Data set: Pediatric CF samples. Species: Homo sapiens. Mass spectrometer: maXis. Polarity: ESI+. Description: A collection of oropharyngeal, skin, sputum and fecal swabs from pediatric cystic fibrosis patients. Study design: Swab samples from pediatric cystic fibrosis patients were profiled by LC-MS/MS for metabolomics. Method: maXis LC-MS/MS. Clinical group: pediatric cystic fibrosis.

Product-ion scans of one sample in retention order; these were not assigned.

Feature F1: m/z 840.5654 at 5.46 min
355.2612; 7 | 356.2633; 4 | 373.2705; 5 | 374.2736; 4 | 375.2784; 2 | 431.2742; 100 | 432.2774; 28 | 433.2813; 5 | 449.2843; 11 | 450.2876; 4 | 840.5626; 4

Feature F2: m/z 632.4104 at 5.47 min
319.2380; 3 | 355.2609; 100 | 356.2614; 24 | 357.2640; 5 | 373.2696; 40 | 374.2741; 8 | 410.2552; 3 | 410.7600; 3 | 419.2620; 3 | 419.7632; 3 | 428.2640; 5 | 428.7650; 4 | 431.2737; 3 | 437.2685; 6 | 447.2381; 7 | 465.2519; 13 | 466.2531; 6 | 483.2644; 4 | 614.9014; 3 | 623.4017; 4 | 623.9065; 3 | 632.4123; 4

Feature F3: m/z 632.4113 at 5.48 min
319.2397; 4 | 337.1041; 6 | 337.2494; 5 | 355.2614; 100 | 356.2628; 24 | 357.2723; 5 | 373.2696; 33 | 374.2781; 8 | 410.2575; 7 | 410.7589; 4 | 419.2566; 9 | 428.2681; 8 | 428.7690; 5 | 437.2730; 7 | 447.2416; 5 | 448.2469; 4 | 465.2488; 9 | 483.2592; 9 | 605.3869; 5 | 623.4047; 8 | 623.9155; 7 | 632.4099; 12

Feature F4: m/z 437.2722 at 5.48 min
143.0916; 2 | 147.1124; 4 | 159.1148; 5 | 161.1242; 2 | 195.0984; 2 | 211.0887; 3 | 245.1490; 3 | 259.1666; 3 | 263.0930; 3 | 337.2460; 4 | 355.2603; 100 | 356.2615; 26 | 357.2653; 5 | 373.2693; 3 | 409.1825; 3 | 427.1952; 7 | 429.2305; 5 | 434.2781; 3 | 435.2695; 2 | 437.2666; 3

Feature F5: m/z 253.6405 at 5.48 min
105.0295; 72 | 107.0784; 28 | 109.0960; 21 | 157.0951; 16 | 160.0586; 20 | 163.0793; 27 | 172.1192; 16 | 185.0448; 20 | 185.1279; 15 | 190.0896; 33 | 197.1048; 30 | 197.1330; 15 | 203.0561; 18 | 206.1133; 92 | 215.0598; 17 | 215.1234; 21 | 221.0848; 15 | 224.1217; 100 | 225.1190; 16 | 225.1605; 19 | 233.1221; 20 | 249.0994; 15

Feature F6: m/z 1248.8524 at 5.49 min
373.2722; 10 | 374.2435; 4 | 392.2828; 5 | 426.3198; 41 | 427.3201; 28 | 428.3211; 11 | 431.2789; 39 | 432.2777; 12 | 449.2824; 6 | 817.5831; 15 | 818.5874; 44 | 819.5883; 33 | 820.5723; 9 | 821.5978; 6 | 835.6050; 13 | 836.6115; 13 | 837.6053; 6 | 839.5583; 100 | 840.5634; 59 | 841.4279; 4 | 841.5637; 16 | 842.5608; 6

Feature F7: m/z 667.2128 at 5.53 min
169.0968; 2 | 185.1325; 3 | 227.1398; 7 | 228.1421; 3 | 261.1058; 3 | 287.1615; 4 | 337.1031; 57 | 338.1039; 9 | 353.0970; 100 | 354.1010; 18 | 429.1872; 2 | 489.2097; 4 | 549.2311; 7 | 609.2521; 11 | 610.2505; 3

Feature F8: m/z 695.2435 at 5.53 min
123.0340; 2 | 195.0910; 2 | 199.1430; 3 | 285.2854; 4 | 287.1699; 2 | 313.2141; 2 | 337.1089; 5 | 353.0977; 88 | 354.1041; 20 | 355.2610; 3 | 361.1459; 2 | 365.1331; 100 | 365.2291; 2 | 366.1353; 25 | 367.1330; 5 | 373.2880; 3 | 381.1192; 5 | 381.2043; 2 | 382.1136; 4 | 465.2499; 3 | 475.3372; 2 | 502.7308; 3

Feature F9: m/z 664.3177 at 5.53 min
149.0572; 9 | 165.0509; 4 | 167.0849; 2 | 169.0988; 6 | 183.1122; 2 | 185.1306; 3 | 227.1395; 10 | 287.1621; 5 | 335.1827; 2 | 335.2131; 2 | 337.1020; 47 | 338.1071; 4 | 347.1796; 3 | 353.0978; 100 | 354.0993; 8 | 355.2573; 4 | 407.2073; 3

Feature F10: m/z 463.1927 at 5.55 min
126.0371; 6 | 149.0560; 5 | 166.0876; 5 | 168.0464; 7 | 175.0818; 6 | 189.1588; 6 | 195.1139; 5 | 233.0762; 20 | 241.1878; 5 | 243.0936; 5 | 251.1818; 5 | 253.1450; 7 | 269.0668; 5 | 309.1580; 6 | 313.1571; 6 | 341.1554; 7 | 347.1067; 22 | 348.1071; 9 | 381.1979; 6 | 429.2311; 5 | 461.3383; 6 | 463.1931; 100

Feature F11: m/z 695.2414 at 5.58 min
125.0553; 3 | 133.0915; 4 | 146.0918; 3 | 147.1094; 4 | 165.0849; 3 | 197.1297; 6 | 245.1271; 4 | 337.1101; 4 | 353.0979; 62 | 354.1042; 10 | 355.1005; 5 | 365.0924; 5 | 365.1338; 100 | 366.1387; 22 | 367.1150; 16 | 368.1167; 5 | 378.1021; 3 | 381.1234; 7 | 493.2422; 3 | 496.0459; 3 | 594.3286; 3 | 618.1078; 4

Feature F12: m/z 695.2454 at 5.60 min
243.0917; 2 | 353.0976; 46 | 354.1086; 5 | 365.1345; 100 | 366.1360; 15 | 367.1161; 5 | 381.1016; 2

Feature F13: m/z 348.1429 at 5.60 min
77.0342; 4 | 102.9447; 3 | 105.0282; 50 | 107.0809; 5 | 110.9698; 4 | 111.0393; 3 | 121.0237; 57 | 122.0329; 4 | 135.0740; 4 | 137.0031; 4 | 142.0663; 3 | 149.0560; 68 | 150.1059; 3 | 151.0615; 3 | 165.0509; 100 | 184.0086; 3 | 191.1530; 3 | 197.0150; 3 | 205.9975; 3 | 215.0231; 5 | 227.0559; 3 | 227.1432; 3

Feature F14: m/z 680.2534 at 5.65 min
337.1015; 63 | 338.1061; 14 | 365.1328; 100 | 366.1343; 25 | 367.1395; 4

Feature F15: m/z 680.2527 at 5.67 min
269.1389; 2 | 337.1021; 41 | 338.1055; 8 | 365.1335; 100 | 366.1355; 18 | 367.1381; 4

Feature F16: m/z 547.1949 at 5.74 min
123.1096; 2 | 195.0963; 2 | 233.0781; 10 | 261.1088; 2 | 337.1020; 100 | 338.1064; 18 | 339.1159; 3 | 340.1056; 2 | 393.2039; 3 | 395.2223; 4 | 413.2319; 7 | 431.2474; 4 | 493.1921; 9 | 494.1927; 4 | 511.1965; 5 | 512.2008; 3 | 544.3698; 3 | 545.3569; 6

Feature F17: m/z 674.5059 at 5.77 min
117.0884; 9 | 133.0808; 9 | 149.0548; 28 | 151.0603; 7 | 157.0849; 5 | 163.0720; 63 | 164.0769; 15 | 194.1088; 7 | 253.1611; 9 | 296.8591; 6 | 313.1808; 6 | 317.2038; 5 | 331.1679; 5 | 337.1011; 42 | 343.1515; 8 | 358.7960; 5 | 360.2126; 11 | 365.1357; 100 | 459.2765; 9 | 494.1542; 5 | 542.9651; 6 | 595.2687; 6

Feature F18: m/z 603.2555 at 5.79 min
126.0172; 4 | 151.0702; 3 | 194.1097; 3 | 246.9778; 3 | 261.1072; 28 | 262.0799; 4 | 277.1524; 3 | 288.2738; 3 | 291.1268; 4 | 301.0987; 4 | 311.1621; 3 | 335.1299; 3 | 337.1041; 23 | 338.1066; 4 | 361.1996; 3 | 363.1974; 4 | 365.1341; 100 | 366.1383; 36 | 398.6647; 4 | 600.3231; 8 | 600.5413; 3 | 603.2521; 6

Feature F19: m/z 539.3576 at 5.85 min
93.0586; 7 | 145.0968; 11 | 151.1059; 11 | 163.1448; 19 | 165.0906; 7 | 189.1189; 7 | 207.1468; 10 | 215.1822; 8 | 216.1914; 8 | 221.1509; 16 | 229.1924; 11 | 243.1199; 7 | 247.1619; 8 | 257.2261; 16 | 261.1047; 8 | 261.1826; 9 | 289.1336; 7 | 339.2660; 11 | 343.1245; 7 | 357.2747; 100 | 358.2816; 14 | 359.2879; 10

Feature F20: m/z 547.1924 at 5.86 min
219.0985; 2 | 233.0763; 12 | 234.0735; 2 | 299.1350; 3 | 335.0856; 4 | 337.1021; 100 | 338.1078; 25 | 545.3365; 2

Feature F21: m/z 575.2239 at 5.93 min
188.0908; 2 | 227.1238; 4 | 233.0754; 4 | 261.1058; 42 | 262.1129; 6 | 337.1018; 100 | 338.1050; 19 | 339.1084; 3 | 365.1333; 41 | 366.1366; 9 | 437.2265; 2

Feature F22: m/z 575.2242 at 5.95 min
133.0875; 3 | 227.1215; 2 | 228.1252; 3 | 233.0765; 6 | 245.1047; 2 | 245.1340; 2 | 261.1075; 44 | 262.1105; 11 | 267.1568; 2 | 294.2113; 2 | 337.1024; 100 | 338.1058; 14 | 365.1332; 40 | 366.1345; 15 | 382.2993; 2

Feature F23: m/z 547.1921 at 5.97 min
144.0691; 2 | 233.0759; 13 | 234.0842; 3 | 261.1103; 3 | 307.0857; 2 | 326.1413; 2 | 337.1040; 100 | 338.1045; 18 | 367.1633; 2 | 390.0885; 2 | 431.2736; 2 | 432.2862; 2 | 545.3536; 5

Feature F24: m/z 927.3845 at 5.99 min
123.0760; 5 | 305.1837; 3 | 335.2177; 3 | 337.1017; 4 | 365.2091; 6 | 368.1978; 4 | 415.1929; 3 | 452.2599; 3 | 458.2842; 3 | 545.2752; 3 | 574.7385; 3 | 689.1348; 3 | 767.7217; 3 | 803.4285; 3 | 867.3506; 9 | 867.4228; 4 | 868.3609; 4 | 869.3729; 3 | 923.0259; 16 | 924.0293; 7 | 925.3566; 4 | 927.3836; 100

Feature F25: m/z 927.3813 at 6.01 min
133.0988; 2 | 208.1185; 2 | 245.1565; 2 | 247.1337; 2 | 305.1833; 3 | 365.1640; 2 | 366.2190; 3 | 398.2716; 2 | 425.2231; 4 | 426.2253; 2 | 464.2525; 2 | 487.2668; 3 | 546.2779; 3 | 618.3282; 2 | 749.6862; 2 | 807.3408; 3 | 808.3419; 2 | 867.3648; 11 | 868.3643; 8 | 922.9984; 5 | 924.0162; 4 | 927.3847; 100

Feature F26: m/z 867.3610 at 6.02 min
161.0934; 6 | 233.0702; 11 | 235.1664; 7 | 239.1335; 6 | 256.0970; 6 | 299.2733; 7 | 337.0995; 13 | 368.2816; 7 | 369.0714; 6 | 380.2246; 7 | 401.2657; 8 | 424.6683; 10 | 477.2150; 8 | 500.6750; 7 | 530.7906; 6 | 540.1667; 8 | 574.5948; 8 | 607.3538; 6 | 628.6428; 7 | 747.3239; 11 | 807.3388; 7 | 867.3624; 100

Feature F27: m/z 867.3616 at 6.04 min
129.0655; 10 | 168.0390; 8 | 169.0985; 8 | 261.1066; 7 | 277.1859; 6 | 310.1768; 7 | 338.1563; 8 | 347.2169; 6 | 360.1151; 7 | 379.6722; 8 | 437.1968; 7 | 453.1672; 7 | 487.2375; 7 | 507.2696; 7 | 518.9690; 6 | 533.2298; 7 | 546.8062; 6 | 562.3538; 6 | 569.7260; 7 | 807.3539; 10 | 808.3422; 14 | 867.3625; 100

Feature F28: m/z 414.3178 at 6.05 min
85.0234; 4 | 91.0492; 8 | 103.0406; 4 | 104.0583; 5 | 105.0671; 5 | 107.0828; 25 | 108.0820; 7 | 117.0640; 5 | 119.0814; 100 | 120.0843; 18 | 125.0930; 5 | 133.0636; 7 | 135.0759; 8 | 151.0266; 4 | 163.1004; 4 | 173.1351; 4 | 180.1060; 4 | 200.1355; 4 | 231.0865; 4 | 245.1087; 5 | 256.1465; 5 | 369.1872; 4

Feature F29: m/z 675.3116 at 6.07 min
89.0535; 2 | 105.0263; 4 | 134.0816; 2 | 144.0741; 3 | 146.0920; 3 | 149.0560; 14 | 163.0702; 29 | 199.1655; 5 | 201.1698; 2 | 237.1436; 2 | 335.2197; 2 | 337.1031; 59 | 343.1578; 2 | 359.2139; 4 | 365.1328; 100 | 366.1451; 3 | 387.1667; 2 | 437.1900; 68 | 438.1967; 12 | 439.1935; 5 | 549.3275; 2 | 665.4434; 2

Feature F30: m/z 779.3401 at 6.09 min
81.0295; 5 | 97.0974; 5 | 119.0830; 10 | 120.0816; 5 | 133.0833; 11 | 181.0978; 8 | 201.1053; 5 | 221.1155; 5 | 295.1664; 7 | 365.1449; 6 | 368.2777; 6 | 407.2420; 7 | 415.2129; 6 | 437.1936; 100 | 438.1884; 11 | 438.2227; 5 | 438.2502; 6 | 454.0842; 6 | 464.2545; 5 | 511.1714; 6 | 599.3238; 7 | 721.3118; 8

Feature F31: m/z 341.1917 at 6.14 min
85.0222; 7 | 89.0572; 6 | 105.0093; 6 | 105.0295; 100 | 106.0230; 5 | 119.0851; 7 | 131.0815; 7 | 134.0210; 6 | 163.0737; 43 | 165.0035; 6 | 174.1161; 6 | 174.9715; 22 | 179.1383; 6 | 190.9478; 14 | 207.1332; 5 | 211.1239; 7 | 228.1830; 7 | 257.0644; 7 | 269.1347; 9 | 287.0617; 7 | 339.1048; 8 | 341.1904; 10

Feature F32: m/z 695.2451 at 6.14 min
335.2175; 5 | 337.1016; 18 | 338.1028; 8 | 352.2112; 2 | 365.1212; 3 | 381.1278; 100 | 382.1315; 19 | 383.1309; 5

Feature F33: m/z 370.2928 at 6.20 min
85.0238; 100 | 85.0634; 8 | 93.0678; 7 | 95.0804; 8 | 97.0588; 9 | 107.0802; 9 | 109.0972; 11 | 123.1129; 10 | 135.1137; 24 | 144.0971; 9 | 203.0270; 7 | 211.1270; 7 | 213.0786; 8 | 215.0372; 8 | 217.0755; 9 | 233.0642; 12 | 285.1039; 9 | 311.2145; 9 | 351.1779; 15 | 353.1945; 9 | 368.2725; 10 | 370.2906; 33

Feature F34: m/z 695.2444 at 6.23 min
335.2171; 7 | 337.1042; 26 | 338.1055; 2 | 365.1289; 3 | 381.1292; 100 | 382.1324; 21

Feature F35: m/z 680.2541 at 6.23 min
335.2168; 4 | 337.1015; 46 | 338.1033; 7 | 339.1041; 2 | 363.1184; 4 | 365.1330; 100 | 366.1374; 22 | 367.1413; 2 | 381.1273; 2 | 415.2800; 5

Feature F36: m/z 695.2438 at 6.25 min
133.0825; 4 | 177.1083; 2 | 335.2165; 9 | 337.1026; 34 | 338.1056; 5 | 365.1321; 5 | 381.0773; 3 | 381.1292; 100 | 382.1300; 19 | 383.1401; 4

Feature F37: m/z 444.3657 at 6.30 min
85.0237; 52 | 86.0262; 15 | 95.0824; 10 | 105.0286; 13 | 106.0327; 10 | 109.0664; 10 | 121.0236; 11 | 135.1130; 9 | 144.0973; 25 | 149.0244; 9 | 149.0590; 23 | 233.0856; 12 | 247.2336; 10 | 257.1617; 10 | 267.0477; 11 | 269.1724; 13 | 283.1845; 11 | 285.0590; 14 | 289.1633; 10 | 360.2806; 11 | 367.2814; 23 | 444.3653; 100

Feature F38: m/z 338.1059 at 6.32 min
91.0506; 25 | 105.0303; 100 | 107.0295; 26 | 109.0192; 27 | 109.0480; 27 | 149.0544; 63 | 150.0590; 63 | 164.9764; 41 | 175.0386; 19 | 179.9985; 29 | 181.0339; 19 | 182.9871; 19 | 187.9940; 21 | 193.1004; 35 | 198.0190; 72 | 209.0697; 25 | 215.0193; 37 | 219.0139; 53 | 241.0386; 20 | 264.0706; 23 | 288.0875; 21 | 338.1014; 80

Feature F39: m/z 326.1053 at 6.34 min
105.0295; 60 | 106.0334; 3 | 149.0564; 100 | 150.0587; 8 | 163.0211; 3 | 181.0292; 2 | 199.0414; 11 | 200.0426; 3 | 207.0461; 4 | 225.0585; 11 | 226.0603; 3 | 303.0666; 11 | 304.0693; 3

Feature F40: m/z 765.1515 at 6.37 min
149.0568; 21 | 150.0595; 3 | 337.1017; 4 | 371.0760; 3 | 389.0853; 3 | 395.2899; 4 | 397.3104; 3 | 413.3034; 3 | 451.0324; 27 | 452.0368; 5 | 453.0337; 3 | 469.0451; 100 | 470.0513; 21 | 471.0435; 5 | 472.0484; 3

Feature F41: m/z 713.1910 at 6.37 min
149.0547; 3 | 227.2021; 2 | 267.0506; 3 | 285.0587; 2 | 295.0473; 2 | 337.1016; 6 | 338.1007; 2 | 357.2459; 2 | 371.0762; 11 | 389.0876; 5 | 399.0733; 100 | 400.0764; 20 | 401.0821; 6 | 402.0535; 4 | 411.0539; 4 | 417.0851; 65 | 418.0885; 13 | 419.0965; 4 | 420.0621; 5

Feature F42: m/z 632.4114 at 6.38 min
105.0290; 3 | 149.0556; 100 | 150.0592; 9 | 199.1626; 2 | 281.2427; 2 | 282.2774; 11 | 299.2531; 3 | 300.2888; 12 | 301.2936; 2 | 317.2115; 2 | 318.2980; 45 | 319.3007; 12 | 321.1268; 6 | 337.1004; 12 | 338.1072; 3

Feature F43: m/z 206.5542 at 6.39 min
77.0332; 40 | 92.9955; 10 | 105.0292; 100 | 109.0236; 8 | 116.9993; 7 | 150.0635; 15 | 160.9873; 45 | 161.1082; 10 | 165.9899; 13 | 178.9980; 53 | 180.0085; 11 | 180.9967; 12 | 184.0022; 14 | 185.0065; 9 | 192.0925; 7 | 197.0098; 39 | 197.1346; 7 | 202.0103; 33

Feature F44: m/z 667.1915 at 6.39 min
89.0564; 3 | 105.0262; 3 | 133.0829; 3 | 149.0545; 5 | 227.1986; 5 | 270.1155; 3 | 334.0937; 8 | 337.1023; 35 | 338.1078; 5 | 351.1182; 23 | 351.1818; 4 | 352.1252; 4 | 353.0763; 100 | 354.0783; 14 | 355.0796; 6 | 355.2107; 3 | 355.2846; 4 | 357.2434; 4 | 369.1926; 7 | 373.2228; 14 | 391.2337; 7 | 665.4456; 10

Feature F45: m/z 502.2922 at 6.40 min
105.0304; 90 | 106.0353; 19 | 149.0557; 100 | 150.0590; 18 | 159.0449; 19 | 200.9811; 8 | 212.9825; 13 | 239.0050; 9 | 265.0148; 17 | 266.0244; 11 | 267.0114; 15 | 269.0134; 11 | 273.0731; 10 | 283.0237; 41 | 295.1006; 10 | 329.0849; 9 | 334.0948; 36 | 459.1337; 15 | 460.1325; 8 | 475.1044; 26 | 491.0763; 11 | 493.1134; 17

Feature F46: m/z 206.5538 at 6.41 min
77.0319; 11 | 81.0340; 13 | 105.0281; 55 | 106.0346; 15 | 107.0299; 11 | 116.9957; 11 | 124.0820; 13 | 138.0661; 10 | 147.9813; 20 | 148.0806; 10 | 156.0065; 14 | 160.9880; 100 | 161.9764; 11 | 165.9996; 10 | 166.9983; 11 | 178.9942; 40 | 184.0009; 25 | 197.0101; 67 | 198.0174; 12 | 199.0440; 23 | 202.0097; 21

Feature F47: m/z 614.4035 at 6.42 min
133.0822; 3 | 149.0556; 3 | 177.1076; 3 | 252.2651; 11 | 253.2702; 3 | 264.2639; 5 | 282.2763; 100 | 283.2791; 15 | 300.2864; 5

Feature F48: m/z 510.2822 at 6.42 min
105.0288; 55 | 149.0565; 66 | 150.0599; 13 | 155.0040; 15 | 267.0529; 21 | 285.0626; 16 | 303.0693; 15 | 311.0764; 12 | 325.2708; 100 | 326.1049; 22 | 329.0859; 18 | 334.0959; 38 | 337.0966; 12 | 337.2720; 11 | 338.2661; 14 | 355.1008; 23 | 356.1108; 20 | 371.0814; 15 | 459.1275; 31 | 460.1344; 13 | 475.1023; 14 | 493.1138; 23

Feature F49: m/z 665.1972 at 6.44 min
133.0820; 2 | 149.0562; 4 | 227.1981; 6 | 334.0951; 2 | 337.1021; 100 | 338.1063; 21 | 349.2790; 8 | 351.0803; 2 | 353.0774; 15 | 354.0764; 3

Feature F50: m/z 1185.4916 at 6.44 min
162.0663; 3 | 165.0800; 3 | 255.1965; 3 | 337.1025; 6 | 429.4077; 4 | 563.3173; 4 | 625.3126; 3 | 647.1732; 2 | 684.3442; 3 | 684.3953; 2 | 698.4233; 2 | 728.8066; 3 | 837.8062; 2 | 858.0594; 3 | 864.4033; 2 | 868.3156; 3 | 1046.5054; 3 | 1125.5631; 3 | 1181.5601; 3 | 1181.6044; 3 | 1182.5458; 3 | 1185.4883; 100

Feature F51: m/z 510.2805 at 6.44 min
105.0299; 46 | 135.1141; 22 | 149.0558; 100 | 150.0596; 12 | 199.0445; 11 | 215.0184; 18 | 225.0562; 13 | 311.0707; 8 | 325.2721; 48 | 329.0904; 14 | 334.0918; 9 | 335.1679; 11 | 337.2686; 13 | 338.2708; 10 | 355.0987; 50 | 356.1028; 23 | 357.0990; 12 | 379.1902; 13 | 380.1947; 9 | 447.7415; 8 | 459.1430; 10 | 475.1106; 12

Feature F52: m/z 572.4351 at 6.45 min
133.0833; 4 | 149.0557; 11 | 157.0677; 2 | 171.1080; 3 | 177.1071; 7 | 184.0718; 4 | 193.1204; 3 | 259.0934; 2 | 261.1084; 48 | 262.1065; 4 | 313.2718; 9 | 315.2761; 2 | 334.0889; 3 | 337.1029; 100 | 338.1106; 8 | 369.2250; 3 | 399.0745; 3 | 415.2550; 3 | 473.1818; 4 | 525.2040; 3

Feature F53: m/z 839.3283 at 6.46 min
141.0879; 3 | 149.0536; 2 | 227.1996; 3 | 282.2736; 3 | 337.1016; 3 | 351.0941; 2 | 525.2122; 100 | 525.3185; 3 | 526.2185; 28 | 526.3777; 3 | 527.2153; 5 | 543.2233; 47 | 544.2249; 6 | 545.2288; 3 | 549.5453; 3 | 829.6702; 2

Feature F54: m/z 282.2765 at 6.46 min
77.0330; 8 | 93.0676; 12 | 97.9644; 9 | 105.0280; 82 | 106.0300; 11 | 111.0760; 5 | 121.0989; 5 | 128.0586; 4 | 145.0964; 7 | 147.9803; 7 | 160.9868; 11 | 175.1491; 6 | 178.0177; 5 | 178.9961; 17 | 196.9855; 5 | 197.0071; 25 | 202.0119; 12 | 215.0189; 100 | 216.0211; 22 | 233.0285; 5 | 265.1307; 6 | 267.0454; 7

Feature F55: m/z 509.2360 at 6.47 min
105.0279; 35 | 108.0914; 8 | 149.0552; 100 | 150.0588; 8 | 199.0442; 21 | 199.1635; 7 | 207.0453; 8 | 215.0182; 8 | 225.0571; 14 | 285.0570; 12 | 325.2718; 8 | 329.0837; 11 | 335.1737; 14 | 355.1009; 71 | 356.1012; 26 | 357.0995; 17 | 371.0749; 8 | 379.1931; 16 | 380.1933; 11 | 475.1004; 8 | 493.1125; 10 | 509.2324; 46

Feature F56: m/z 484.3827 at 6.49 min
105.0295; 66 | 105.0647; 8 | 149.0567; 100 | 173.0741; 10 | 175.1107; 7 | 209.1464; 8 | 225.0534; 7 | 245.1640; 8 | 311.0695; 8 | 326.1073; 26 | 327.1127; 7 | 329.0860; 11 | 337.1000; 10 | 355.0985; 13 | 355.2663; 16 | 356.1026; 7 | 357.0991; 13 | 371.0750; 7 | 429.3090; 9 | 459.1277; 38 | 460.1222; 15 | 461.1266; 17

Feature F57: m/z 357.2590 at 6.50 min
95.0817; 7 | 102.0503; 5 | 105.0289; 76 | 105.0490; 12 | 107.0444; 9 | 116.9832; 6 | 123.0756; 6 | 130.0450; 7 | 147.1165; 6 | 149.0577; 10 | 161.0511; 6 | 163.0717; 20 | 163.1185; 10 | 176.0821; 7 | 183.0802; 6 | 199.0560; 6 | 205.0871; 5 | 211.0618; 5 | 243.9464; 6 | 334.9650; 6 | 341.1671; 6 | 357.2552; 100

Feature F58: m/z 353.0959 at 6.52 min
86.0943; 10 | 95.0425; 6 | 95.0882; 8 | 105.0288; 43 | 105.0666; 8 | 105.1089; 8 | 107.0770; 8 | 109.0581; 7 | 117.0646; 9 | 121.0613; 7 | 121.0980; 6 | 123.0306; 8 | 129.0659; 7 | 131.0816; 18 | 133.0830; 10 | 149.0572; 50 | 150.0598; 8 | 197.0092; 7 | 228.0099; 9 | 233.0748; 100 | 249.1321; 8 | 299.1097; 6

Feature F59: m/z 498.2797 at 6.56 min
95.0806; 13 | 98.9782; 12 | 105.0280; 14 | 110.0701; 11 | 129.0699; 15 | 136.0702; 10 | 173.0169; 21 | 184.0673; 19 | 213.0927; 11 | 230.0625; 11 | 233.0793; 14 | 249.1481; 12 | 251.1277; 10 | 261.1057; 30 | 267.1497; 27 | 268.1671; 11 | 280.2649; 12 | 286.9941; 11 | 313.2710; 100 | 326.2670; 46 | 358.6508; 11 | 478.3862; 10

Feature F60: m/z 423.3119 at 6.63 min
95.0807; 7 | 104.0348; 20 | 109.0965; 9 | 180.9850; 17 | 183.1703; 20 | 195.1203; 37 | 196.1140; 7 | 198.9971; 14 | 207.0683; 96 | 208.0699; 19 | 209.0654; 14 | 286.2051; 26 | 286.7133; 9 | 315.1993; 100 | 316.2041; 23 | 317.1999; 20 | 333.2093; 47 | 334.2101; 8 | 335.2071; 15 | 371.2285; 10 | 389.2375; 13 | 390.2375; 7
